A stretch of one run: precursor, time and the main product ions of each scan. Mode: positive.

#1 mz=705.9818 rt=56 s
Intense (30-100%): 644.011 / 705.982
Moderate (5-30%): 602.027 / 645.015
Faint (0-5%): 582.013 / 603.018 / 622.030

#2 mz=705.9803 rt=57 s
Intense (30-100%): 644.011
Moderate (5-30%): 602.020 / 645.016 / 685.974 / 705.980
Faint (0-5%): 84.959 / 603.020 / 622.024 / 646.021

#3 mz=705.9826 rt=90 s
Intense (30-100%): 644.011
Moderate (5-30%): 602.026 / 645.011 / 705.979
Faint (0-5%): 582.012 / 622.035 / 646.013 / 685.966

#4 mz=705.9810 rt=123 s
Intense (30-100%): 644.011 / 705.980
Moderate (5-30%): 602.025 / 645.017 / 685.972
Faint (0-5%): 84.960 / 582.018 / 622.042 / 646.013

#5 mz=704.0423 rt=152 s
Intense (30-100%): 644.010
Moderate (5-30%): 602.019 / 645.016 / 685.971
Faint (0-5%): 84.960 / 582.022 / 646.010

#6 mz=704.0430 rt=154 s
Intense (30-100%): 644.010
Moderate (5-30%): 602.027 / 645.009
Faint (0-5%): 84.961 / 685.976 / 701.964

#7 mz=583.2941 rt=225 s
Intense (30-100%): 583.294
Moderate (5-30%): 558.015

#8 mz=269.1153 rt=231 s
Intense (30-100%): 100.991 / 126.045 / 139.052 / 145.018 / 161.064 / 163.028 / 181.040 / 189.042 / 207.055 / 225.089 / 233.070 / 247.102 / 251.080 / 269.115
Moderate (5-30%): 113.036 / 117.039 / 119.001 / 125.038 / 138.041 / 147.050 / 148.058 / 152.060 / 153.048 / 166.057 / 181.064 / 188.070 / 190.070 / 203.075

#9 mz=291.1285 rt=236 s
Intense (30-100%): 139.052 / 145.017 / 161.066 / 163.028 / 189.044 / 207.055 / 233.070 / 251.081 / 269.115 / 277.096 / 291.129
Moderate (5-30%): 100.992 / 119.002 / 125.037 / 126.044 / 148.057 / 152.060 / 160.058 / 166.059 / 174.072 / 181.039 / 182.070 / 188.070 / 203.077 / 216.084 / 225.090 / 238.096 / 247.101

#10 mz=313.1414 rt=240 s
Intense (30-100%): 139.053 / 161.065 / 163.028 / 207.055 / 233.070 / 251.080 / 277.096 / 291.128 / 313.142
Moderate (5-30%): 100.991 / 126.045 / 145.017 / 148.058 / 152.062 / 160.058 / 166.057 / 174.073 / 181.038 / 182.071 / 183.080 / 188.071 / 189.043 / 216.082 / 225.089 / 238.097 / 247.102 / 260.111 / 269.115

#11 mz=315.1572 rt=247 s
Intense (30-100%): 161.066 / 189.044 / 207.055 / 233.070 / 251.080 / 277.096 / 293.144 / 315.157
Moderate (5-30%): 100.991 / 139.052 / 145.018 / 152.061 / 163.028 / 174.073 / 181.039 / 183.079 / 196.085 / 205.092 / 218.100 / 227.104 / 234.074 / 240.112 / 249.117 / 252.085 / 271.132 / 278.099 / 291.129 / 313.142

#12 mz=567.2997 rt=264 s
Intense (30-100%): 564.290 / 564.792 / 567.299
Moderate (5-30%): 89.060 / 133.086 / 393.209 / 437.235 / 542.278 / 565.293 / 565.793
Faint (0-5%): 87.044 / 111.044 / 155.070 / 177.112 / 199.096 / 217.105 / 233.069 / 251.080 / 261.131 / 277.096 / 305.156 / 349.182 / 481.260 / 542.779

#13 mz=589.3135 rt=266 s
Intense (30-100%): 586.303 / 586.805 / 589.312
Moderate (5-30%): 89.060 / 133.086 / 587.306
Faint (0-5%): 87.044 / 111.044 / 155.070 / 177.112 / 217.104 / 243.122 / 261.130 / 277.095 / 305.156 / 349.182 / 393.208 / 437.235 / 481.261 / 525.288 / 564.289 / 564.792 / 565.289 / 587.806

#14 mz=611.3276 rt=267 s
Intense (30-100%): 608.316 / 608.818 / 611.324
Moderate (5-30%): 89.060 / 133.086 / 609.318 / 609.821
Faint (0-5%): 87.045 / 155.070 / 177.113 / 217.104 / 261.131 / 305.156 / 349.183 / 393.208 / 437.235 / 481.260 / 586.302 / 586.804

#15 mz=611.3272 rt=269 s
Intense (30-100%): 608.315 / 608.817 / 611.324
Moderate (5-30%): 89.060 / 133.086 / 437.235 / 609.318
Faint (0-5%): 87.044 / 111.044 / 137.059 / 155.070 / 177.112 / 199.096 / 217.104 / 243.122 / 261.130 / 287.148 / 305.157 / 349.183 / 393.208 / 481.261 / 525.286 / 586.301 / 586.806 / 609.820

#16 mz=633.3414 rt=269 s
Intense (30-100%): 630.328 / 630.830 / 633.337
Moderate (5-30%): 89.060 / 133.086 / 631.331 / 631.833
Faint (0-5%): 155.070 / 177.112 / 217.104 / 261.130 / 305.155 / 349.182 / 393.208 / 437.234 / 481.260 / 525.286 / 608.315 / 608.817

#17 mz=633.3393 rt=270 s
Intense (30-100%): 630.328 / 630.829 / 633.337
Moderate (5-30%): 89.060 / 133.086 / 437.234 / 631.330
Faint (0-5%): 87.044 / 111.044 / 155.070 / 177.112 / 217.104 / 261.130 / 305.156 / 349.182 / 393.208 / 481.260 / 525.286 / 608.316 / 608.818 / 609.311 / 631.832

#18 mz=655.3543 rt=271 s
Intense (30-100%): 652.341 / 652.842 / 655.350
Moderate (5-30%): 89.060 / 133.086 / 653.343
Faint (0-5%): 87.044 / 111.044 / 155.070 / 177.112 / 217.104 / 243.121 / 261.131 / 287.148 / 305.156 / 331.174 / 349.182 / 375.199 / 393.208 / 437.234 / 481.260 / 525.285 / 630.329 / 630.829 / 653.846

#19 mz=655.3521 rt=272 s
Intense (30-100%): 652.340 / 652.842 / 655.349
Moderate (5-30%): 89.060 / 133.086 / 653.343 / 653.846
Faint (0-5%): 87.044 / 111.044 / 155.070 / 177.112 / 217.103 / 261.130 / 305.156 / 349.182 / 393.208 / 437.233 / 481.259 / 525.286 / 630.328 / 630.829

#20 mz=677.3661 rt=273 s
Intense (30-100%): 674.354 / 674.855 / 677.362
Moderate (5-30%): 89.060 / 133.085 / 177.111 / 675.356 / 675.857
Faint (0-5%): 87.044 / 111.044 / 155.070 / 199.095 / 217.104 / 243.122 / 261.130 / 287.147 / 305.156 / 331.174 / 349.181 / 375.198 / 393.207 / 419.226 / 437.234 / 481.259 / 525.285 / 569.311 / 652.341 / 652.842

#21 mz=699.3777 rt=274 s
Intense (30-100%): 696.366 / 696.868 / 699.375
Moderate (5-30%): 89.060 / 133.085 / 177.111 / 481.259 / 697.369 / 697.871
Faint (0-5%): 87.044 / 111.044 / 134.089 / 155.070 / 199.095 / 217.104 / 243.122 / 261.129 / 287.148 / 305.156 / 331.173 / 349.182 / 375.200 / 393.207 / 419.225 / 437.234 / 482.262 / 525.285 / 569.311

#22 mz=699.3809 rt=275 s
Intense (30-100%): 696.366 / 696.867 / 699.375
Moderate (5-30%): 89.060 / 133.085 / 697.369 / 697.870
Faint (0-5%): 87.044 / 155.070 / 177.111 / 217.104 / 243.121 / 261.130 / 287.147 / 305.156 / 331.173 / 349.181 / 393.207 / 437.233 / 481.259 / 482.262 / 525.285 / 569.310 / 674.352

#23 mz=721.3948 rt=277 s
Intense (30-100%): 718.379 / 718.880 / 721.388
Moderate (5-30%): 89.060 / 133.085 / 177.111 / 481.260 / 719.382 / 719.883
Faint (0-5%): 87.044 / 111.044 / 131.070 / 155.070 / 217.103 / 243.120 / 261.130 / 287.147 / 305.155 / 331.172 / 349.181 / 375.198 / 393.207 / 437.233 / 482.262 / 525.285 / 569.310 / 613.337

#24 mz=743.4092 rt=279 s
Intense (30-100%): 740.391 / 740.892 / 743.400
Moderate (5-30%): 89.060 / 133.085 / 177.111 / 481.258 / 525.284 / 741.394 / 741.895
Faint (0-5%): 87.044 / 131.069 / 155.070 / 217.103 / 221.137 / 243.120 / 261.129 / 287.147 / 305.155 / 331.173 / 349.181 / 375.198 / 393.207 / 437.232 / 482.261 / 526.286 / 569.310 / 613.336

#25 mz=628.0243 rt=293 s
Intense (30-100%): 89.059 / 133.084 / 177.110
Moderate (5-30%): 87.044 / 111.043 / 131.068 / 134.087 / 137.057 / 155.068 / 175.094 / 261.128 / 277.092 / 305.155 / 349.180 / 393.203 / 437.229 / 481.256 / 482.260 / 525.280 / 526.282 / 569.305 / 570.311 / 603.982 / 604.316 / 611.310 / 611.640 / 613.333 / 614.339

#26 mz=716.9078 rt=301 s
Intense (30-100%): 89.061 / 133.086 / 177.113 / 525.290 / 569.315
Moderate (5-30%): 87.046 / 99.046 / 113.059 / 131.070 / 144.078 / 175.096 / 221.139 / 277.094 / 305.156 / 349.182 / 393.210 / 437.234 / 481.262 / 526.292 / 570.319 / 613.344 / 657.364 / 658.375 / 699.366 / 701.392 / 713.892 / 714.149 / 715.384

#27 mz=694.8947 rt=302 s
Intense (30-100%): 89.061 / 133.086 / 177.113 / 481.260 / 525.287 / 692.040 / 692.377
Moderate (5-30%): 87.044 / 131.071 / 155.069 / 195.123 / 243.123 / 251.082 / 261.128 / 305.157 / 349.184 / 393.207 / 437.237 / 526.294 / 569.317 / 570.311 / 571.323 / 613.339 / 657.366 / 687.365 / 692.712 / 693.053 / 693.380

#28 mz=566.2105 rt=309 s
Intense (30-100%): 427.217 / 429.232 / 445.225 / 447.243 / 525.185 / 527.198 / 543.193 / 545.210
Moderate (5-30%): 89.060 / 355.262 / 371.259 / 393.211 / 409.201 / 411.220 / 412.221 / 428.219 / 430.235 / 443.210 / 446.230 / 448.242 / 463.238 / 465.252 / 509.188 / 526.186 / 528.205 / 529.195 / 544.196 / 546.216

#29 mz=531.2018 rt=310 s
Intense (30-100%): 142.939 / 531.199
Moderate (5-30%): 355.268 / 411.223 / 411.252 / 412.224 / 413.267 / 415.322 / 417.237 / 418.243 / 429.229 / 430.235 / 431.245 / 435.251 / 447.244 / 448.246 / 528.199
Faint (0-5%): 149.132 / 160.949 / 393.216 / 394.217 / 414.261 / 415.246 / 416.234 / 449.248 / 511.194 / 529.208 / 529.354

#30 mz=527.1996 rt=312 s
Intense (30-100%): 355.265 / 393.214 / 411.220 / 429.231 / 447.241 / 527.199
Moderate (5-30%): 356.265 / 394.214 / 412.222 / 413.231 / 413.266 / 415.243 / 427.211 / 430.235 / 445.224 / 448.245 / 465.253 / 466.255 / 491.176 / 492.183 / 509.191 / 510.186
Faint (0-5%): 199.146 / 245.154 / 259.169 / 449.243 / 511.193 / 525.281

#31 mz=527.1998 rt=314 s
Intense (30-100%): 355.264 / 411.221 / 429.233 / 447.241 / 527.199
Moderate (5-30%): 142.938 / 213.163 / 356.266 / 393.210 / 394.213 / 412.225 / 413.267 / 415.330 / 430.236 / 445.225 / 447.194 / 448.246 / 465.254 / 466.253 / 491.175 / 492.180 / 509.190
Faint (0-5%): 414.269 / 427.221 / 431.223 / 446.230 / 449.250 / 525.179

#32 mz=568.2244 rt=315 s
Intense (30-100%): 411.220 / 429.233 / 447.243 / 527.198 / 545.209
Moderate (5-30%): 355.263 / 393.209 / 412.223 / 430.235 / 445.227 / 448.245 / 465.251 / 491.175 / 509.189 / 510.192 / 528.201 / 529.196 / 543.191 / 546.212 / 547.207
Faint (0-5%): 356.267 / 373.275 / 394.214 / 427.217 / 466.258 / 492.181 / 511.188 / 525.183

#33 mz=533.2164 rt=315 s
Intense (30-100%): 142.939
Moderate (5-30%): 413.265 / 415.245 / 415.317 / 417.236 / 418.242 / 435.251 / 483.260 / 531.199 / 533.218
Faint (0-5%): 133.102 / 144.935 / 145.098 / 160.946 / 355.187 / 355.260 / 397.307 / 411.260 / 415.207 / 433.239 / 436.247 / 447.250 / 465.247 / 484.266

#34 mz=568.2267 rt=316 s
Intense (30-100%): 411.222 / 429.232 / 447.242 / 527.199 / 545.210
Moderate (5-30%): 355.261 / 393.208 / 394.218 / 412.224 / 430.234 / 445.229 / 448.247 / 465.252 / 491.176 / 509.188 / 510.189 / 525.182 / 528.204 / 543.197 / 546.212
Faint (0-5%): 356.266 / 373.276 / 427.214 / 431.240 / 466.258 / 492.179 / 511.188 / 529.200

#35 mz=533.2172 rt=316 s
Intense (30-100%): 142.939
Moderate (5-30%): 355.261 / 397.309 / 411.251 / 413.269 / 417.240 / 418.243 / 435.250 / 483.262 / 531.196 / 531.362 / 533.217
Faint (0-5%): 144.938 / 160.950 / 413.228 / 414.281 / 415.241 / 415.325 / 429.229 / 445.236 / 447.243 / 465.250 / 481.257 / 511.267 / 531.323

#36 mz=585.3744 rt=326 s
Intense (30-100%): 585.377
Moderate (5-30%): 355.263 / 409.184 / 411.223 / 427.212 / 445.219 / 465.256 / 507.178 / 525.187 / 558.015
Faint (0-5%): 393.216 / 410.184 / 461.255 / 527.190 / 543.178

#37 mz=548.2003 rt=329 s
Intense (30-100%): 427.215 / 445.227 / 525.185
Moderate (5-30%): 355.261 / 409.203 / 410.210 / 411.220 / 428.219 / 429.234 / 446.228 / 447.234 / 507.168 / 526.185 / 527.194 / 543.198
Faint (0-5%): 128.073 / 133.088 / 371.257 / 544.198 / 545.344 / 545.386

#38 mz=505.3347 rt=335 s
Intense (30-100%): 505.335
Moderate (5-30%): 355.263 / 371.260
Faint (0-5%): 353.250 / 373.280 / 411.254 / 412.257 / 429.266

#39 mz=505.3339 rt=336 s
Intense (30-100%): 355.263 / 505.334
Moderate (5-30%): 411.250
Faint (0-5%): 356.268 / 371.257 / 372.261 / 373.268 / 374.278 / 399.974 / 429.260

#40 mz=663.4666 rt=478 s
Intense (30-100%): 663.464
Moderate (5-30%): 309.278 / 310.282
Faint (0-5%): 89.059 / 569.319

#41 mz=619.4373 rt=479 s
Intense (30-100%): 477.989 / 540.005 / 558.016 / 619.439
Moderate (5-30%): 289.943 / 331.953 / 351.958 / 393.969 / 413.977 / 415.971 / 455.988 / 457.982 / 475.993 / 541.009
Faint (0-5%): 245.938 / 287.948 / 290.928 / 291.938 / 309.281 / 333.949 / 349.963 / 352.942 / 353.957 / 371.969 / 391.976 / 395.966 / 494.001 / 559.019

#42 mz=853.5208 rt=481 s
Intense (30-100%): 309.280 / 853.520
Moderate (5-30%): 89.060 / 133.088 / 177.112 / 310.282 / 787.965 / 850.504 / 851.008 / 851.519
Faint (0-5%): 131.070 / 265.254 / 525.287 / 526.299 / 787.485 / 850.949

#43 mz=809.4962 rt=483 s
Intense (30-100%): 309.279 / 809.490
Moderate (5-30%): 89.060 / 133.086 / 310.282 / 481.259 / 525.293 / 806.490 / 806.990 / 807.485
Faint (0-5%): 265.255 / 806.452

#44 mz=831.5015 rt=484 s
Intense (30-100%): 309.280 / 831.505
Moderate (5-30%): 89.063 / 133.087 / 177.112 / 310.284 / 393.209 / 481.263 / 828.496 / 829.008 / 829.524

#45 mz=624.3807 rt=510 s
Intense (30-100%): 622.029
Moderate (5-30%): 540.006
Faint (0-5%): 475.993 / 477.989 / 558.014

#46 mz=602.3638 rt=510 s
Intense (30-100%): 309.278 / 602.366
Moderate (5-30%): 89.060

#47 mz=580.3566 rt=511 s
Intense (30-100%): 309.280 / 580.352
Moderate (5-30%): 310.284

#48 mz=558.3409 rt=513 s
Intense (30-100%): 309.278 / 558.337

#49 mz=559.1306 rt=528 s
Intense (30-100%): 559.131
Moderate (5-30%): 223.062 / 225.059 / 227.046 / 285.009 / 299.064 / 301.059 / 309.280 / 355.070 / 356.070 / 357.067 / 373.099
Faint (0-5%): 224.062 / 281.053 / 287.008 / 300.064 / 302.059 / 358.065

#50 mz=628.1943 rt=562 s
Intense (30-100%): 223.064 / 285.009 / 299.062 / 355.070 / 356.069
Moderate (5-30%): 73.048 / 91.056 / 149.046 / 167.056 / 224.065 / 225.043 / 267.000 / 281.051 / 282.051 / 286.011 / 287.010 / 297.082 / 300.064 / 301.059 / 341.018 / 357.068 / 359.029 / 360.031 / 371.102 / 372.102 / 373.091 / 429.090
Faint (0-5%): 207.032

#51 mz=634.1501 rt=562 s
Intense (30-100%): 356.069 / 357.067 / 358.067 / 634.152
Moderate (5-30%): 158.962 / 223.064 / 224.065 / 225.058 / 226.062 / 227.041 / 283.047 / 285.007 / 286.011 / 287.008 / 288.013 / 289.005 / 299.065 / 300.065 / 301.058 / 302.061 / 355.068 / 359.024 / 359.064 / 361.025 / 362.027 / 372.102 / 373.099 / 374.097

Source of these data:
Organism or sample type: Mus musculus
Acquired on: maXis
Preparation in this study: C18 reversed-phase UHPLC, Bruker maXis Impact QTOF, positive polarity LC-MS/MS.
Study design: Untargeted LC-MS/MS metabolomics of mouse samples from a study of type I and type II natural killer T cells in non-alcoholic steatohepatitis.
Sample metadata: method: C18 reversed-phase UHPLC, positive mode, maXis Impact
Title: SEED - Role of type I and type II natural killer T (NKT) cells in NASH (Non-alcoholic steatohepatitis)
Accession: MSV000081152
